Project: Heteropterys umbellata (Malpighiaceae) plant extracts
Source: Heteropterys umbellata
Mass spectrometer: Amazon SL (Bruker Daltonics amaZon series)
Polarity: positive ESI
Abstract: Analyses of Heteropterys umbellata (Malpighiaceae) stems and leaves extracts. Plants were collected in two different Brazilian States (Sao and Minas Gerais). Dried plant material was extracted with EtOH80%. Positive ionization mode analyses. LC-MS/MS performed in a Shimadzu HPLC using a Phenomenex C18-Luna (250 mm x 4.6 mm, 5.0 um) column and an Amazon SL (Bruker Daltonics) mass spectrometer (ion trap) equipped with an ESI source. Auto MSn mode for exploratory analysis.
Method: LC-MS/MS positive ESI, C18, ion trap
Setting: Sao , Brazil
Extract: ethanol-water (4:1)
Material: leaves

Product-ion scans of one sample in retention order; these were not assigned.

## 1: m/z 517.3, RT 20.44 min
strong (>30%): 181.1 255.1 295.1
medium (5-30%): 197.1 223.1 295.5 369.1 485.2
weak (<5%): 181.4 255.4 443.2

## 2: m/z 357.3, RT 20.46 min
strong (>30%): 164.9 196.9 208.9 323.1
medium (5-30%): 165.3 209.3 223.2 223.9 323.5
weak (<5%): 224.9

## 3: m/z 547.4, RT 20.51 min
strong (>30%): 209.0 210.9 212.1 221.0 255.1 267.0 271.2 271.8 281.2 311.1 325.1 327.1 343.2 356.1 415.1 431.2 437.2 473.1 515.2 528.3 529.2
medium (5-30%): 207.0 293.0 323.1 339.1 349.2 385.3 387.1

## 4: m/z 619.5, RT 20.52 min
strong (>30%): 181.1 197.0 209.0 211.1 255.2 267.0 281.1 299.1 301.0 311.2 329.1 337.1 339.2 341.2 343.2 357.1 371.2 397.1 414.9 489.3 498.7 533.3 557.6 585.4 600.3 601.1 608.3 612.4

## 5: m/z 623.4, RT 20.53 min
strong (>30%): 181.1 195.0 199.2 211.2 251.1 254.1 268.2 269.2 281.1 282.1 285.1 321.1 327.1 343.2 357.2 359.2 369.0 413.3 417.3 461.2 481.3 487.1 548.2 549.3 557.2 572.3 577.4 588.3

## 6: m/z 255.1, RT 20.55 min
strong (>30%): 181.3 196.9
medium (5-30%): 138.1 166.9 181.7
weak (<5%): 197.3

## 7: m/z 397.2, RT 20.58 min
strong (>30%): 249.1 309.2
medium (5-30%): 222.9 249.5
weak (<5%): 309.6

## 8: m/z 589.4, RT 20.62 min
strong (>30%): 165.1 193.2 239.1 253.1 256.1 263.2 267.0 271.0 281.1 293.2 307.2 323.0 345.1 357.2 368.3 369.1 383.1 385.2 401.2 409.3 458.1 483.2 514.2 515.2 526.2 553.3 574.1 579.8

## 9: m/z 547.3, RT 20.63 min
strong (>30%): 209.0 211.1 251.1 255.1 267.1 271.1 281.0 285.2 287.1 325.1 325.9 329.1 340.1 341.1 343.1 345.1 357.2 386.2 399.1 455.1 473.3 499.2 511.3 512.1 513.3
medium (5-30%): 387.2 419.2 427.0

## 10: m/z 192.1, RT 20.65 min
strong (>30%): 192.1
medium (5-30%): 163.1 192.4
weak (<5%): 133.2 164.1 173.1

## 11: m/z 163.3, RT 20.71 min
strong (>30%): 163.1
medium (5-30%): 145.2 146.2 163.5
weak (<5%): 145.5 146.6

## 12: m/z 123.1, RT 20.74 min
strong (>30%): 123.3
medium (5-30%): 122.3

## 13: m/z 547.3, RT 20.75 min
strong (>30%): 181.0 193.2 195.1 197.0 209.0 211.0 213.1 214.9 242.1 251.0 265.1 267.1 269.1 281.2 283.0 285.1 299.0 324.1 329.1 399.1 412.1 415.2 441.9 459.4 473.3 511.3 513.4 529.3

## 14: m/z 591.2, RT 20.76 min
strong (>30%): 196.9 209.1 221.1 237.1 249.1 255.0 256.1 267.1 309.0 327.1 329.2 369.2 387.1 424.1 431.1 443.3 459.1 461.1 499.2 503.2 514.1 516.2 517.2 537.2 538.2 559.1 572.4 573.3

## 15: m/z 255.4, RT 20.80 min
strong (>30%): 180.1 181.1
medium (5-30%): 123.1 180.5 181.5

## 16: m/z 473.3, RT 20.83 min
strong (>30%): 181.0 195.0 209.1 238.1 253.1 255.1 266.0 267.0 269.1 271.1 281.2 283.0 285.0 297.0 299.0 311.2 313.1 325.1 353.1 357.1 381.2 385.2 399.3 400.0 403.1 439.1 454.2 455.2

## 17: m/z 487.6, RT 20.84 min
strong (>30%): 209.0 223.0 225.0 265.1 267.1 281.0 283.0 339.2 357.0 413.1 453.2 469.2 479.7
medium (5-30%): 177.0 193.1 215.3 235.1 238.9 326.2 327.4 341.2 373.2 412.1 429.0 437.3 454.2 468.2 471.4

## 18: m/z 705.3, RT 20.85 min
strong (>30%): 207.2 219.1 222.9 253.2 255.8 258.2 262.9 267.1 283.2 295.1 307.1 309.1 311.1 321.1 323.1 329.1 339.1 381.0 403.1 411.1 441.3 476.1 544.8 545.6 600.9 671.9 685.2 687.2

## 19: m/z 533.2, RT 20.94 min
strong (>30%): 181.1 209.0 224.9 237.1 251.0 253.1 255.1 267.1 269.9 271.0 311.1 325.3 327.2 329.1 343.2 385.3 403.1 459.2 487.3 497.2 515.2
medium (5-30%): 169.1 196.9 239.1 269.1 285.0 286.2 463.2

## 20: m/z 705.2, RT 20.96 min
strong (>30%): 209.1 227.0 236.9 249.1 251.0 255.1 269.3 279.1 285.0 295.2 299.0 321.1 339.2 351.1 357.3 367.3 385.2 395.1 397.2 457.1 586.5 599.4 630.5 646.0 657.3 667.3 669.4 673.4

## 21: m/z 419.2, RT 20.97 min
strong (>30%): 123.2 197.0 211.0 213.0 236.9 271.0 345.1 401.1
medium (5-30%): 179.0 182.9 226.9 233.1 245.2 256.1 269.0 270.1 271.4 284.1 285.1 327.4 345.4 357.1 372.2 383.2 387.0 395.0 401.5 419.2

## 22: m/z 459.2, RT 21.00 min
strong (>30%): 252.9 255.9 270.9 325.3 345.1 353.2
medium (5-30%): 237.1 253.3 271.3 311.1 324.2 325.7 339.1 345.5 353.6
weak (<5%): 256.3

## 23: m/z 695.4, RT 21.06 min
strong (>30%): 197.0 269.2 271.0 276.9 307.1 325.2 329.3 330.1 337.2 345.1 355.1 357.1 399.1 401.2 403.1 473.3 474.2 477.3 489.2 521.2 548.2 579.2 597.3 606.1 607.3 622.2 636.2 637.3

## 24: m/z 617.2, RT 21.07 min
strong (>30%): 181.0 195.0 224.9 234.1 237.1 251.1 255.1 265.1 269.2 281.0 283.0 285.1 295.1 295.5 297.0 311.1 329.2 341.2 351.1 371.0 387.0 407.2 419.2 423.0 482.4 529.2 542.3 558.1

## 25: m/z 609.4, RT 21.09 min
strong (>30%): 195.1 197.0 251.1 255.1 283.1 285.2 299.1 329.1 343.1 387.1 403.2 417.1 478.1 535.3 555.3
medium (5-30%): 181.0 211.0 225.0 237.1 269.0 271.0 288.1 419.1 433.1 535.6 536.1 575.3 591.3

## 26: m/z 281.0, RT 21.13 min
strong (>30%): 220.1 223.0 224.1 252.9
medium (5-30%): 223.3
weak (<5%): 220.5 224.4

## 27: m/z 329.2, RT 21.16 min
strong (>30%): 119.4 195.1 196.9 255.1 296.9
medium (5-30%): 137.2 195.9 297.4
weak (<5%): 119.8 197.4 255.4

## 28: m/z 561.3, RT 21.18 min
strong (>30%): 194.9 209.2 223.0 237.1 279.1 283.0 296.2 297.1 308.1 309.1 341.1 357.2 371.1 373.1 413.2 473.2 479.2 485.5 487.2 524.3 526.3 528.2 543.2
medium (5-30%): 173.2 300.0 358.2 403.2 542.5

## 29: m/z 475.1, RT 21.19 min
strong (>30%): 212.9 253.1 269.1 270.9 387.1 401.0 439.2 457.2
medium (5-30%): 179.1 181.0 193.0 197.0 211.0 214.0 225.9 235.1 255.1 267.1 285.1 287.1 306.1 311.2 327.1 345.1 417.2 438.7 443.0 457.6

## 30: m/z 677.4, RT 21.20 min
strong (>30%): 237.1 270.9 283.0 285.1 337.3 339.1 341.2 383.2 385.3 403.1 455.3 547.2 562.7 601.1 604.5 616.4 619.3 620.2 625.3 641.0 643.4
medium (5-30%): 297.2 310.2 401.1 471.4 484.1 567.1 589.3

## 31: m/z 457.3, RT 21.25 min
strong (>30%): 133.2 245.1 301.1 323.1 325.3 373.1 393.1 439.2
medium (5-30%): 161.1 179.1 201.1 206.2 208.9 225.9 245.5 325.7 352.2 356.9 373.5 393.5 398.1 439.6 440.1
weak (<5%): 133.6 167.1 206.6 301.5 323.5

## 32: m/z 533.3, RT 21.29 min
strong (>30%): 168.7 195.1 197.1 237.1 251.1 253.9 255.0 267.1 271.0 279.0 285.1 295.1 311.2 313.2 325.2 329.1 345.2 386.1 403.2 456.1 458.3 459.1 487.8 497.3 515.2
medium (5-30%): 211.0 239.1 469.2

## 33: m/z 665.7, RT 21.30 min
strong (>30%): 193.0 197.1 209.1 255.1 265.9 271.1 309.2 327.1 329.1 335.2 337.2 357.2 359.1 373.1 383.0 385.1 399.3 416.9 442.1 473.1 505.3 517.3 533.2 535.3 591.3 623.7 629.4 647.4

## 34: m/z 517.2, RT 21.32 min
strong (>30%): 179.1 191.1 195.0 197.1 209.0 223.0 223.8 253.1 255.1 271.1 283.0 285.0 295.1 297.1 311.1 313.1 325.9 345.2 357.3 401.1 431.1 443.2 445.2 483.2 485.2 498.3 499.3 517.1

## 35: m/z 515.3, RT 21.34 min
strong (>30%): 263.1 283.1 303.2 389.2 397.1 409.2 435.1 452.6 469.1 485.2 497.3
medium (5-30%): 213.1 213.9 263.5 281.2 293.2 295.1 389.6 397.5 435.5 497.7
weak (<5%): 205.0 452.9 469.4

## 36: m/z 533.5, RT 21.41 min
strong (>30%): 181.1 197.1 255.1 269.1 271.1 281.9 285.1 289.0 298.9 309.2 311.1 313.1 327.1 329.1 341.2 343.2 345.2 347.2 371.3 385.2 403.2 445.4 459.1 515.2
medium (5-30%): 237.1 253.0 270.0 387.3

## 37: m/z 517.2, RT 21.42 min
strong (>30%): 209.1 223.0 255.1 271.1 283.1 296.3 312.2 329.1 357.1 369.1 385.3 413.3 443.2 481.2 498.3 499.3
medium (5-30%): 181.2 195.0 197.1 221.1 252.0 267.1 269.1 297.2 325.1 422.1 431.1 470.9

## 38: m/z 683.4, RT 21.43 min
strong (>30%): 192.9 211.0 236.2 237.0 255.1 269.1 308.2 311.3 323.3 327.1 329.1 330.1 343.1 345.2 385.1 402.2 403.3 435.2 514.8 519.2 533.3 535.3 563.2 565.0 600.7 608.2 625.6 647.1

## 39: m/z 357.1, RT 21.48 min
strong (>30%): 125.1 165.9 196.9 209.2 283.0 299.1
medium (5-30%): 123.2 137.2 197.3 222.9 283.4 299.5
weak (<5%): 125.4 166.3 209.5 267.0

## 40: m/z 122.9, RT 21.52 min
strong (>30%): 123.3
weak (<5%): 95.9 122.6

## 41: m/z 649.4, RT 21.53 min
strong (>30%): 239.1 253.2 254.1 263.1 326.2 327.1 329.2 341.2 343.2 367.1 387.1 401.3 403.3 431.2 599.2 631.3
medium (5-30%): 285.1 287.1 342.1 345.1 355.1 384.1 415.2 499.3 505.2 530.2 541.2 613.1

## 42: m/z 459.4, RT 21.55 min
strong (>30%): 181.1 193.0 195.1 197.0 211.0 212.1 221.1 225.1 234.0 237.1 251.0 253.0 255.1 256.1 268.1 271.1 287.1 293.3 311.1 327.1 340.1 385.1 386.1 397.2 423.1 433.2 440.1 441.2

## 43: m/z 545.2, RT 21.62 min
strong (>30%): 195.1 197.1 209.2 237.0 251.1 267.0 271.0 283.1 295.2 308.9 311.1 323.1 325.2 339.2 345.2 381.2 385.2 397.1 447.4 451.2 453.2 471.2 486.1 526.3
medium (5-30%): 253.1 280.1 327.2 441.2

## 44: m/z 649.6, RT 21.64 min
strong (>30%): 197.1 211.0 221.1 225.1 238.9 255.1 267.0 271.1 283.1 311.1 327.2 328.1 357.1 369.2 383.2 385.1 387.1 444.1 445.1 457.1 519.1 584.3 585.3 603.2 613.4 615.3 630.3 631.2

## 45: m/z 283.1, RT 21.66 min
strong (>30%): 151.3 209.0 255.9
medium (5-30%): 123.3 151.7 256.3

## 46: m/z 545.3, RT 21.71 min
strong (>30%): 169.1 179.0 181.2 193.0 209.1 239.0 255.0 265.2 267.2 271.0 281.1 283.1 293.0 311.1 323.2 339.1 357.2 383.1 397.2 399.1 427.2 457.2 485.2 509.2 511.1 526.3 527.3 528.2

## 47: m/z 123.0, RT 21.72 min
strong (>30%): 123.3
medium (5-30%): 122.3

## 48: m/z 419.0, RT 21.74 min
strong (>30%): 197.0 211.0 213.0 235.2 255.0 271.0 285.0 345.1 401.2 409.3
medium (5-30%): 137.2 139.1 153.0 164.9 195.1 214.9 226.8 251.0 253.2 271.5 286.9 305.2 327.1 341.2 357.1 365.1 373.2 419.2

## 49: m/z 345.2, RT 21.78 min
strong (>30%): 154.9 255.2 271.0
medium (5-30%): 211.1 255.6 271.4 286.9
weak (<5%): 155.3

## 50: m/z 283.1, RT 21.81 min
strong (>30%): 123.3 137.2 223.0 265.0 283.1
medium (5-30%): 89.5 133.3 176.0 177.0 182.8 192.8 195.1 197.0 198.8 208.9 213.2 220.9 223.4 225.0 226.1 235.1 241.0 241.8 249.0 252.9 263.9 266.1 267.1

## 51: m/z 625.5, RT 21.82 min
strong (>30%): 197.0 237.1 255.1 268.1 271.1 309.0 311.2 329.2 331.1 344.2 345.1 346.1 365.2 371.2 403.2 419.2 471.2 476.1 481.4 550.1 551.2 552.2 591.2 591.6 594.4 595.2 603.9 607.2
